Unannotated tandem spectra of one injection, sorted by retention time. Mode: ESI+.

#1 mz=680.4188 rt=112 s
184.073 71
477.356 3
497.326 7
604.399 11
620.395 4
621.316 10
622.371 100
644.427 69
662.400 3
662.440 10

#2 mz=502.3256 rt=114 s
100.110 1
104.107 1
149.095 1
195.003 2
339.294 3
441.240 2
443.250 35
459.247 19
485.286 1
485.303 3
500.737 2
502.320 100

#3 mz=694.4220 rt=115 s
125.004 1
166.063 1
184.074 20
185.075 1
511.323 1
532.342 1
579.535 3
592.394 1
607.365 1
616.395 2
634.351 1
634.378 4
635.335 2
636.391 15
644.423 1
650.419 1
658.375 1
658.446 1
659.410 13
676.364 1
676.387 1
676.436 4
677.422 6
694.431 100

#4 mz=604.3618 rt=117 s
184.073 12
392.292 2
421.278 2
451.343 1
463.338 34
545.265 6
586.351 3
604.359 100

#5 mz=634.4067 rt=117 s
184.072 55
227.089 4
341.306 3
475.341 7
493.350 100
575.283 3
616.357 43

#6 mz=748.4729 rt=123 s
184.074 91
341.310 9
510.356 10
532.329 6
565.377 6
571.401 19
589.411 14
607.423 8
629.332 4
661.431 9
670.367 4
671.357 4
688.397 23
689.368 27
690.407 4
690.442 11
694.408 7
698.436 100
712.415 32
713.447 10
730.439 77

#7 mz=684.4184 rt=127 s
184.073 5
501.352 13
566.383 4
608.388 7
624.422 1
625.345 35
648.415 4
666.384 2
684.418 100

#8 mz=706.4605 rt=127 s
104.108 3
184.074 55
341.302 7
461.232 8
487.278 3
503.375 5
505.345 4
510.350 4
515.368 11
520.302 4
521.378 4
523.351 15
565.359 7
565.387 5
565.411 5
587.264 8
628.375 3
629.291 3
644.349 11
646.340 100
646.426 3
646.494 9
647.337 19
647.368 10
648.424 28
656.394 7
665.380 3
670.376 5
670.407 4
671.443 6
688.383 28
688.419 17
688.451 11
689.410 5
704.124 5

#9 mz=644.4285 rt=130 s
184.074 28
461.321 36
485.326 3
503.373 9
583.307 4
585.314 100
626.340 5
626.372 4

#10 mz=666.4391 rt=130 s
184.073 28
483.350 6
607.333 8
608.390 100

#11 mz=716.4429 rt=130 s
184.073 10
524.379 1
533.376 11
575.389 1
656.312 1
656.341 2
657.366 24
658.382 1
658.423 1
698.434 30
699.383 1
716.434 100

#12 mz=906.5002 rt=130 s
184.073 1
649.403 1
649.454 1
650.322 1
650.397 2
650.421 1
650.482 1
723.443 7
788.476 1
845.606 1
846.488 1
846.621 22
847.427 17
848.523 1
888.477 1
888.525 2
888.570 1
906.510 100

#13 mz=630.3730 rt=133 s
447.308 15
489.356 4
571.300 63
630.373 100

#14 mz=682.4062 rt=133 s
184.074 6
477.366 1
499.339 17
505.391 1
622.330 3
623.328 25
624.392 1
646.332 2
646.404 6
647.445 5
664.378 2
664.437 2
665.447 1
682.403 100

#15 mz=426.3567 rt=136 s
85.029 6
88.111 1
100.113 5
125.002 2
144.104 1
151.148 1
180.110 1
184.074 6
265.261 1
283.269 1
367.288 17
391.362 2
408.305 4
409.362 2
426.358 100

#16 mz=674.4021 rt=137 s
184.072 100
185.075 5
341.303 5
473.315 7
489.348 5
491.336 26
491.372 9
515.375 95
533.384 30
597.310 18
614.347 11
614.402 8
615.320 48
615.345 16
615.389 6
630.368 7
639.448 12
656.383 44
656.411 14
657.374 7

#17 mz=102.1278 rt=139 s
58.069 2
60.048 47
60.084 29
102.129 100

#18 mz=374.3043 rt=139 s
59.074 2
88.114 4
95.091 5
97.099 1
99.083 7
102.133 1
111.109 3
117.071 1
133.104 1
134.029 3
163.143 4
247.239 3
249.092 2
263.235 6
264.242 1
265.247 8
339.210 12
339.272 3
339.288 17
357.283 19
357.308 12
374.307 100

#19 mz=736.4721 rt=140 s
184.073 66
547.373 9
562.346 6
595.392 7
595.436 8
658.408 100
658.448 5
660.425 8
676.424 15
678.429 18
678.467 4
700.403 6
700.447 26
700.477 6
701.466 4
718.424 13
718.470 6
719.418 7

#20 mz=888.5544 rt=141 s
184.073 11
185.080 1
546.355 1
674.445 1
692.442 1
705.424 2
770.472 1
786.492 1
828.469 1
829.435 1
829.480 1
830.506 1
834.500 1
834.538 1
836.581 1
842.517 1
852.506 2
852.539 4
854.546 1
870.478 1
870.542 13
888.554 100

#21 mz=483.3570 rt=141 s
311.313 8
341.305 14
342.309 100
422.272 7
465.316 36

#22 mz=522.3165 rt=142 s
104.110 3
136.931 4
159.066 6
184.072 9
192.959 1
266.288 4
364.260 16
364.283 4
381.295 1
459.214 25
459.245 4
477.198 2
477.223 12
491.791 20
491.829 2
500.799 13
506.338 9
506.363 10
513.312 3
522.323 100

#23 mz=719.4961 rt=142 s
184.072 29
578.415 3
675.464 3
684.457 47
701.477 6
701.495 3
702.469 14
719.492 100

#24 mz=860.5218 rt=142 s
184.072 10
185.071 1
313.281 1
341.299 1
341.318 1
478.321 1
546.351 1
578.279 2
594.386 1
650.409 1
677.486 2
719.495 1
772.436 1
788.417 1
800.453 1
801.445 2
801.487 1
802.503 1
806.493 1
816.507 1
824.502 17
842.448 1
842.507 12
842.595 2
843.457 1
857.809 1
860.523 100

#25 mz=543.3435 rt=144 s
86.095 1
86.101 1
104.108 8
136.931 1
162.946 3
184.076 1
192.960 1
240.102 1
242.912 1
311.294 1
316.951 2
323.226 1
341.308 4
343.665 1
346.963 1
373.199 1
447.216 1
447.280 1
459.220 5
483.179 1
503.246 1
503.269 1
504.812 1
506.295 4
506.361 17
507.367 1
513.805 6
514.315 1
541.609 1
543.343 100

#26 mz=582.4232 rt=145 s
184.073 12
506.360 8
524.370 100
582.423 13

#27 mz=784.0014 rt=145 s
104.108 3
184.073 14
524.370 100
525.373 11
543.346 5
784.002 24

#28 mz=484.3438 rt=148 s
310.309 3
312.317 6
341.305 27
342.308 21
343.311 100
423.278 9
466.318 50

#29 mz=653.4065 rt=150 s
184.074 10
341.308 4
468.368 5
477.356 64
496.341 2
618.376 26
635.403 15
653.409 100

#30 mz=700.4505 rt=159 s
184.073 15
517.383 1
559.398 2
640.487 1
641.358 1
659.287 25
682.405 1
700.450 100

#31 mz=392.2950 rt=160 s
71.088 3
88.115 3
113.133 4
149.023 100
149.045 3
150.027 59
167.033 7
167.041 8
168.037 6
262.144 4
271.935 23
280.168 6
286.902 3
289.956 3
329.269 4
331.958 5
357.276 4

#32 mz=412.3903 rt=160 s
55.057 1
59.064 23
83.090 4
88.116 10
100.113 35
125.003 7
135.111 1
137.096 4
151.145 2
163.150 2
184.072 10
197.121 2
223.201 2
277.251 1
311.181 1
353.256 2
377.311 4
377.328 1
377.344 5
384.257 4
395.308 4
395.347 20
395.373 3
412.388 100

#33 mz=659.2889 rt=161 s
184.073 11
185.079 2
278.149 1
314.277 1
365.273 1
518.389 9
600.340 1
624.342 1
641.397 3
641.429 1
642.348 1
642.382 2
657.337 1
659.288 100

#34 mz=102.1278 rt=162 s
58.069 3
60.048 43
60.085 33
102.130 100

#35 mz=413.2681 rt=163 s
59.064 3
100.114 2
101.118 1
125.005 1
175.054 1
184.071 4
192.100 1
301.139 9
395.355 1
396.359 3
413.264 100

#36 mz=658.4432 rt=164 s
184.073 21
277.138 1
313.271 1
364.258 1
499.380 1
517.387 14
599.325 1
640.395 3
658.439 100

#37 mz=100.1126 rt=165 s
53.046 4
55.057 100
58.067 3
83.087 77
100.115 81

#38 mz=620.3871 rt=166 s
184.070 20
184.098 1
213.105 2
341.317 7
479.344 6
479.373 47
533.340 7
555.268 3
560.322 3
588.376 4
602.340 4
602.367 22
602.422 3
620.395 100

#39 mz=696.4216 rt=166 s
184.073 6
309.279 2
477.349 1
513.356 15
513.406 1
555.379 2
555.419 1
555.445 1
609.396 1
636.374 7
636.401 1
637.347 25
638.386 1
661.416 4
661.452 1
678.433 1
679.436 2
694.234 3
696.421 100

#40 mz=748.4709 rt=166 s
184.073 3
231.170 1
277.181 4
313.283 1
320.219 1
341.299 1
351.213 1
565.384 10
565.424 1
589.446 15
589.485 2
607.455 8
670.432 2
670.470 1
688.336 2
688.391 1
688.428 1
689.372 11
689.407 2
690.454 3
712.420 1
730.427 2
730.457 4
730.484 1
730.523 1
731.367 2
746.038 1
748.463 100

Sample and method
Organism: Mus musculus
Study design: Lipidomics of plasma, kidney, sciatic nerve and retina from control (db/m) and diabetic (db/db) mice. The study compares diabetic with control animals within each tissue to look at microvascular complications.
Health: control
Genotype: db/m
Enos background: +/+
Material: kidney
Study: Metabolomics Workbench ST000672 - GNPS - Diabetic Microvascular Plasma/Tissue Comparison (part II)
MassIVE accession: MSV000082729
